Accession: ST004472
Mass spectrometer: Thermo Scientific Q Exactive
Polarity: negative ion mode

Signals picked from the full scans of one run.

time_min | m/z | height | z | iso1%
13.88 | 245.075 | 4.4e5 | 1 | 9
13.88 | 290.119 | 3.8e5 | - | -
13.88 | 320.047 | 2.8e5 | 1 | 7
13.88 | 316.116 | 2.7e5 | - | -
13.88 | 77.015 | 2.5e5 | - | -
13.88 | 285.001 | 1.7e5 | - | -
13.88 | 196.904 | 1.7e5 | - | -
13.88 | 242.080 | 8.9e4 | - | -
13.88 | 415.141 | 8.4e4 | - | -
13.88 | 389.126 | 6.7e4 | - | -
13.88 | 161.994 | 5.8e4 | - | -
13.88 | 202.003 | 5.4e4 | - | -
13.88 | 191.068 | 4.6e4 | - | -
13.90 | 231.059 | 4.5e5 | 1 | 4
13.90 | 237.953 | 3.6e5 | 1 | 8
13.90 | 186.038 | 3.4e5 | - | -
13.90 | 314.930 | 3.3e5 | - | -
13.90 | 203.960 | 2.2e5 | - | -
13.90 | 458.191 | 1.4e5 | - | -
13.90 | 113.926 | 8.7e4 | - | -
13.90 | 141.960 | 8.5e4 | - | -
13.90 | 262.024 | 6.5e4 | - | -
13.90 | 267.057 | 6.4e4 | - | -
13.90 | 174.934 | 5.7e4 | - | -
13.90 | 105.032 | 5.3e4 | - | -
13.90 | 243.953 | 5.2e4 | - | -
13.90 | 253.042 | 5.1e4 | - | -
13.92 | 104.001 | 2.1e5 | - | -
13.92 | 104.069 | 2.0e5 | - | -
13.92 | 214.048 | 1.6e5 | - | -
13.92 | 144.028 | 7.4e4 | - | -
13.92 | 208.020 | 7.2e4 | - | -
13.92 | 76.012 | 7.1e4 | - | -
13.92 | 471.084 | 6.5e4 | - | -
13.92 | 238.949 | 6.1e4 | - | -
13.92 | 97.931 | 6.1e4 | - | -
13.92 | 74.988 | 4.6e4 | - | -
13.95 | 159.970 | 3.1e5 | - | -
13.95 | 116.921 | 2.3e5 | - | -
13.95 | 100.933 | 2.0e5 | - | -
13.95 | 284.919 | 1.4e5 | - | -
13.95 | 356.977 | 5.9e4 | - | -
13.95 | 177.903 | 5.0e4 | - | -
13.95 | 159.992 | 4.4e4 | - | -
13.97 | 273.883 | 3.3e5 | - | -
13.97 | 196.902 | 2.7e5 | - | -
13.97 | 223.984 | 2.2e5 | - | -
13.97 | 350.860 | 9.1e4 | - | -
13.97 | 315.930 | 5.7e4 | - | -
13.97 | 296.038 | 4.4e4 | - | -
14.00 | 283.043 | 8.5e4 | - | -
14.00 | 358.840 | 6.0e4 | - | -
14.02 | 336.858 | 3.2e5 | - | -
14.02 | 88.988 | 2.9e5 | - | -
14.02 | 175.937 | 1.5e5 | - | -
14.02 | 238.891 | 1.2e5 | - | -
14.02 | 176.933 | 1.1e5 | - | -
14.02 | 94.972 | 9.9e4 | - | -
14.02 | 100.004 | 6.6e4 | - | -
14.02 | 318.149 | 6.0e4 | - | -
14.02 | 316.872 | 5.5e4 | - | -
14.02 | 352.823 | 4.7e4 | - | -
14.02 | 176.941 | 4.3e4 | - | -
14.04 | 257.845 | 3.9e5 | - | -
14.04 | 143.915 | 3.8e5 | - | -
14.04 | 314.877 | 3.1e5 | - | -
14.04 | 276.842 | 3.1e5 | - | -
14.04 | 166.014 | 2.9e5 | - | -
14.04 | 254.894 | 2.2e5 | - | -
14.04 | 118.942 | 2.1e5 | - | -
14.04 | 178.963 | 2.1e5 | - | -
14.04 | 176.917 | 1.9e5 | - | -
14.04 | 180.882 | 1.4e5 | - | -
14.04 | 218.905 | 1.4e5 | - | -
14.04 | 330.841 | 1.4e5 | - | -
14.04 | 236.883 | 1.3e5 | - | -
14.04 | 292.895 | 1.2e5 | - | -
14.04 | 122.024 | 9.9e4 | - | -
14.04 | 227.830 | 9.0e4 | - | -
14.04 | 254.949 | 8.7e4 | - | -
14.04 | 434.826 | 7.9e4 | - | -
14.04 | 171.910 | 7.5e4 | - | -
14.04 | 177.888 | 6.8e4 | - | -
14.04 | 98.924 | 6.7e4 | - | -
14.04 | 198.919 | 6.1e4 | - | -
14.04 | 412.844 | 5.9e4 | - | -
14.04 | 180.890 | 5.6e4 | - | -
14.04 | 470.897 | 5.4e4 | - | -
14.04 | 198.927 | 5.3e4 | - | -
14.04 | 450.791 | 5.1e4 | - | -
14.04 | 256.852 | 4.5e4 | - | -
14.07 | 198.881 | 2.0e5 | - | -
14.07 | 274.862 | 9.8e4 | - | -
14.07 | 156.926 | 8.1e4 | - | -
14.07 | 178.950 | 7.9e4 | - | -
14.07 | 314.864 | 7.1e4 | - | -
14.07 | 303.997 | 5.3e4 | - | -
14.09 | 320.827 | 2.5e5 | - | -
14.09 | 318.826 | 1.9e5 | - | -
14.09 | 317.828 | 1.6e5 | - | -
14.09 | 314.829 | 1.5e5 | - | -
14.09 | 116.888 | 1.5e5 | - | -
14.09 | 198.883 | 1.5e5 | - | -
14.09 | 134.845 | 1.0e5 | - | -
14.09 | 316.827 | 9.7e4 | - | -
14.09 | 319.828 | 8.8e4 | - | -
14.09 | 322.829 | 7.8e4 | - | -
14.09 | 456.807 | 7.2e4 | - | -
14.09 | 409.001 | 5.9e4 | - | -
14.09 | 528.949 | 4.5e4 | - | -
14.11 | 270.925 | 3.5e5 | - | -
14.11 | 451.116 | 2.7e5 | - | -
14.11 | 292.836 | 2.1e5 | - | -
14.11 | 254.910 | 1.4e5 | - | -
14.11 | 398.805 | 1.3e5 | - | -
14.11 | 159.893 | 1.2e5 | - | -
14.11 | 134.945 | 1.1e5 | - | -
14.11 | 173.009 | 9.9e4 | - | -
14.11 | 194.820 | 8.8e4 | - | -
14.11 | 312.972 | 8.3e4 | - | -
14.11 | 392.806 | 7.9e4 | - | -
14.11 | 395.805 | 7.8e4 | - | -
14.11 | 362.874 | 5.5e4 | - | -
14.11 | 318.866 | 4.3e4 | - | -
14.11 | 350.172 | 4.3e4 | - | -
14.14 | 217.854 | 3.8e5 | - | -
14.14 | 237.952 | 3.7e5 | 1 | 14
14.14 | 133.014 | 2.4e5 | - | -
14.14 | 77.015 | 2.2e5 | - | -
14.14 | 312.855 | 1.9e5 | - | -
14.14 | 214.859 | 1.7e5 | - | -
14.14 | 310.855 | 1.3e5 | - | -
14.14 | 309.856 | 1.3e5 | - | -
14.14 | 336.878 | 1.3e5 | - | -
14.14 | 306.857 | 1.2e5 | - | -
14.14 | 372.808 | 1.1e5 | - | -
14.14 | 200.945 | 1.1e5 | - | -
14.14 | 218.852 | 9.7e4 | - | -
14.14 | 238.000 | 8.8e4 | - | -
14.14 | 316.890 | 8.7e4 | - | -
14.14 | 340.796 | 8.4e4 | - | -
14.14 | 311.856 | 7.1e4 | - | -
14.14 | 178.844 | 6.9e4 | - | -
14.14 | 340.065 | 6.3e4 | - | -
14.14 | 219.942 | 5.8e4 | - | -
14.14 | 338.795 | 5.4e4 | - | -
14.14 | 129.019 | 4.8e4 | - | -
14.16 | 240.870 | 3.9e5 | - | -
14.16 | 218.942 | 3.4e5 | - | -
14.16 | 274.879 | 2.7e5 | - | -
14.16 | 196.904 | 2.7e5 | - | -
14.16 | 238.870 | 2.5e5 | - | -
14.16 | 237.871 | 2.5e5 | - | -
14.16 | 162.893 | 2.5e5 | - | -
14.16 | 234.872 | 2.2e5 | - | -
14.16 | 285.001 | 2.2e5 | - | -
14.16 | 160.892 | 2.1e5 | - | -
14.16 | 159.894 | 1.7e5 | - | -
14.16 | 156.895 | 1.7e5 | - | -
14.16 | 242.872 | 1.5e5 | - | -
14.16 | 173.986 | 1.5e5 | - | -
14.16 | 284.919 | 1.4e5 | - | -
14.16 | 100.926 | 1.4e5 | - | -
14.16 | 176.895 | 1.4e5 | - | -
14.16 | 239.871 | 1.4e5 | - | -
14.16 | 100.933 | 1.4e5 | - | -
14.16 | 350.860 | 1.2e5 | - | -
14.16 | 270.888 | 1.1e5 | - | -
14.16 | 138.890 | 1.0e5 | - | -
14.16 | 158.893 | 9.8e4 | - | -
14.16 | 193.911 | 9.1e4 | - | -
14.16 | 161.894 | 8.8e4 | - | -
14.16 | 164.895 | 8.7e4 | - | -
14.16 | 132.030 | 8.7e4 | - | -
14.16 | 177.903 | 8.5e4 | - | -
14.16 | 248.973 | 7.7e4 | - | -
14.16 | 393.101 | 7.2e4 | - | -
14.16 | 180.842 | 7.0e4 | - | -
14.16 | 162.913 | 6.5e4 | - | -
14.16 | 181.937 | 5.0e4 | - | -
14.16 | 275.879 | 4.9e4 | - | -
14.16 | 201.904 | 4.2e4 | - | -
14.18 | 235.953 | 4.3e5 | - | -
14.18 | 118.927 | 4.3e5 | - | -
14.18 | 278.000 | 3.3e5 | - | -
14.18 | 132.923 | 2.8e5 | - | -
14.18 | 217.976 | 2.0e5 | - | -
14.18 | 159.970 | 2.0e5 | - | -
14.18 | 234.958 | 1.6e5 | - | -
14.18 | 203.960 | 1.6e5 | - | -
14.18 | 155.976 | 1.0e5 | - | -
14.18 | 113.926 | 1.0e5 | - | -
14.18 | 356.977 | 8.3e4 | - | -
14.18 | 97.931 | 6.8e4 | - | -
14.18 | 130.060 | 6.3e4 | - | -
14.18 | 232.883 | 5.4e4 | - | -
14.18 | 204.904 | 5.0e4 | - | -
14.21 | 146.966 | 2.7e5 | - | -
14.21 | 248.072 | 1.9e5 | - | -
14.21 | 416.144 | 1.8e5 | - | -
